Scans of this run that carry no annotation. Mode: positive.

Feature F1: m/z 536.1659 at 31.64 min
415.0369	35
359.0289	10
344.9769	18
341.0179	15
326.9660	16
299.0620	68
281.0514	100
225.0443	4
223.0640	10
221.0845	16
167.0556	5
149.0450	48
147.0658	17
104.1067	7

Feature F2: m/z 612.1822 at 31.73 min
417.0349	13
402.9825	20
357.0677	100
356.0707	40
355.0702	66
299.0619	11
287.0069	16
285.0099	19
283.0485	14
281.0515	17
266.9988	10
223.0809	13
221.0845	36
149.0448	20

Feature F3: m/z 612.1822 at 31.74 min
595.2112	6
579.2181	7
373.0849	7
372.0514	2
371.1985	3
357.0470	100
356.0788	36
355.0374	53
283.0255	3
280.9607	4
223.0687	3
222.0855	2
220.9975	3

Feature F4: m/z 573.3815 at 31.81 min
556.6003	42
555.5432	100
538.3364	37
530.4835	25
516.6635	15
515.4757	42
513.6241	17
511.1825	19
510.5711	14
503.4550	14
489.2617	40
488.2272	24
453.2039	16
306.2552	23

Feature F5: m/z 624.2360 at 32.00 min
369.1212	10
355.0712	7
313.1147	3
299.0618	20
295.1032	36
281.0514	28
239.0951	29
225.0430	56
221.0844	100
209.0126	3
207.0324	20
167.0559	3
149.0449	36
147.0655	10

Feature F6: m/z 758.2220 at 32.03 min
429.0882	12
415.0372	32
359.0286	31
355.0708	23
341.0178	47
326.9673	8
299.0620	41
281.0512	65
239.0952	9
225.0432	17
221.0845	30
184.0734	100
149.0449	35
147.0660	13

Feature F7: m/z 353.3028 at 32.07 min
353.3023	100
336.3041	7
335.2286	19
317.3674	7
296.2540	2
293.1976	3
279.2301	2
265.2346	3
207.1565	2
203.1065	2
177.1992	3
151.0974	3
123.0874	2
109.1414	2

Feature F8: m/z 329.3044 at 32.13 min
329.3073	90
312.2809	11
311.2457	100
285.0619	12
283.2310	7
269.0326	8
255.1882	20
253.0115	99
251.7706	14
250.9108	37
245.0099	12
219.0994	7
209.1047	12
174.9669	12

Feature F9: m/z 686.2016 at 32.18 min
431.0871	56
361.0263	87
360.0292	40
359.0289	69
357.0675	68
356.0709	38
355.0703	67
343.0158	100
342.0181	55
341.0181	98
239.0953	26
225.0435	47
221.0845	71
149.0449	52

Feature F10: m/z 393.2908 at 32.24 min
376.2177	13
375.3810	40
281.1087	100
280.0837	66
279.1289	20
263.0968	16
262.2118	11
168.9610	11
167.9914	14
150.9251	46
149.9344	75
148.9498	83
113.9915	29
113.0123	33

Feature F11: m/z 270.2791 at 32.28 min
253.2959	100
252.2754	79
242.1405	7
235.2510	13
234.2325	7
228.1691	13
224.1056	6
217.2540	15
213.1643	7
208.1943	6
206.9588	16
196.0991	7
187.1938	6
165.0701	16

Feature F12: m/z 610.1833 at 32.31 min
418.9952	5
415.0367	10
400.9845	16
355.0699	100
344.9765	3
326.9655	2
299.0617	13
285.0097	21
281.0511	19
266.9988	11
239.0951	9
221.0844	30
149.0448	13
147.0656	4

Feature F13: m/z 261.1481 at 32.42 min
244.1365	53
229.2215	20
219.2013	48
215.1447	73
203.2087	55
201.1473	40
195.1836	35
177.2106	90
173.1750	53
151.1698	43
149.0800	52
135.0462	100
117.0205	22
110.9696	26

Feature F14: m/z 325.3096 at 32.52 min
308.2512	47
307.2735	100
290.2645	14
289.2535	29
269.2984	20
267.1767	7
265.1210	12
255.2316	17
241.1784	18
227.1645	25
213.1674	18
199.1990	24
185.0950	9
171.0209	8

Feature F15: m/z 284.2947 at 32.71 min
284.2907	100
267.2529	53
266.2137	12
249.2386	23
247.2510	3
228.2322	2
224.0876	2
214.2124	2
213.1385	2
200.2496	1
199.1547	1
172.1308	2
165.1464	1
114.1174	1

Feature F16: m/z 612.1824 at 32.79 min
402.9829	48
357.0676	100
356.0703	37
355.0698	67
299.0618	33
287.0068	56
286.0098	35
285.0096	78
283.0487	32
281.0510	42
266.9991	40
223.0806	33
221.0843	78
149.0448	65

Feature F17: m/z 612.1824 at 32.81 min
595.2985	6
594.4733	2
579.1797	9
373.1783	5
357.0949	100
356.1129	33
355.1046	49
283.0911	3
281.1298	4
267.0084	2
221.1390	5

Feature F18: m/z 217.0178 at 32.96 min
200.1901	8
199.1491	99
189.2231	18
182.0105	7
175.1662	7
173.0440	100
162.0128	7
161.1530	11
157.9348	8
157.0597	93
154.9425	78
147.0126	9
129.9109	8
111.0728	9

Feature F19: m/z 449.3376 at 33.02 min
449.3414	97
433.1195	8
432.4851	13
431.3678	100
413.4143	12
407.3143	7
406.3944	5
393.3775	16
389.2886	20
375.4091	6
365.0774	8
309.2969	9
151.8552	6
141.9644	7

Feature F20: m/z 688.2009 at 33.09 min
671.5967	11
670.7061	14
603.3193	5
433.1092	77
432.0966	36
431.0828	100
430.1655	13
429.2557	16
359.1585	8
357.1152	22
356.1041	9
344.0986	7
343.0360	17
223.0383	4

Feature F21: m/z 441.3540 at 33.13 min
441.3487	100
424.4192	2
423.4455	20
396.3594	1
385.3016	2
382.2232	1
381.1203	2
357.0236	2
356.1347	2
329.1991	1
311.1888	1
295.1876	1
283.3101	2
269.2538	1

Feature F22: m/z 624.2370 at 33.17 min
539.3280	12
369.1216	10
355.0698	7
313.1133	3
299.0619	21
295.1031	37
281.0512	28
239.0951	31
225.0430	57
221.0844	100
207.0322	20
167.0555	4
149.0449	34
147.0656	10

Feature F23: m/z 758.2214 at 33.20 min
429.0887	8
415.0368	34
359.0286	30
355.0701	28
344.9757	8
341.0177	39
299.0622	39
281.0515	56
239.0952	9
225.0431	15
221.0846	28
184.0735	100
149.0450	34
147.0654	11

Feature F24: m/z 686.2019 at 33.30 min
431.0862	53
361.0262	75
360.0288	37
359.0288	66
357.0677	62
356.0708	33
355.0703	58
343.0155	100
342.0180	54
341.0178	91
225.0432	41
223.0797	23
221.0845	62
149.0449	44

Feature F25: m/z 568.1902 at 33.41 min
558.9542	4
551.5665	23
550.4260	15
549.3950	6
533.5758	7
532.3885	4
524.2089	4
523.5339	3
519.1848	100
507.5228	12
506.8815	3
505.5162	7
483.3078	4
371.1253	47

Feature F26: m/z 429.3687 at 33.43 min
412.4556	16
411.3404	18
402.1292	4
372.1615	3
371.1556	10
369.3261	4
359.1785	18
345.0091	4
342.0782	18
341.0605	91
318.9526	54
297.3191	100
208.9963	3
174.0845	35

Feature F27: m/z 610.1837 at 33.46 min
418.9958	4
415.0370	10
400.9846	15
355.0703	100
344.9765	4
326.9663	3
299.0620	13
285.0098	21
281.0514	20
266.9991	11
239.0952	9
221.0845	33
149.0450	13
147.0657	4

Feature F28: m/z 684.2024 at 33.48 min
429.0886	40
400.9846	16
359.0287	73
355.0702	65
341.0178	100
299.0620	12
285.0098	16
281.0514	17
266.9990	8
239.0953	13
225.0431	25
221.0845	42
207.0324	8
149.0449	25

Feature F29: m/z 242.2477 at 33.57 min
225.2085	56
224.1260	100
214.2423	5
211.1534	7
197.0246	5
189.1063	12
184.2280	21
183.1750	17
171.0210	13
169.1604	7
155.0541	9
128.0753	11
127.0220	9
110.0412	6

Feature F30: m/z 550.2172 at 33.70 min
500.4682	5
369.1198	12
355.0701	5
299.0619	16
295.1021	18
281.0516	23
239.0951	31
225.0431	39
221.0844	100
209.0125	6
207.0324	9
149.0450	36
147.0658	8
128.9537	6

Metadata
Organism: Homo sapiens
MS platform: LTQ Orbitrap Velos
Preparation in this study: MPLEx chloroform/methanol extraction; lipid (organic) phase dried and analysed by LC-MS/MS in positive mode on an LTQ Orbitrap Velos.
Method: lipidomics, positive mode
Time: 3 hours
Treatment: mock infection
Material: Calu-3 2B4 cells
Study: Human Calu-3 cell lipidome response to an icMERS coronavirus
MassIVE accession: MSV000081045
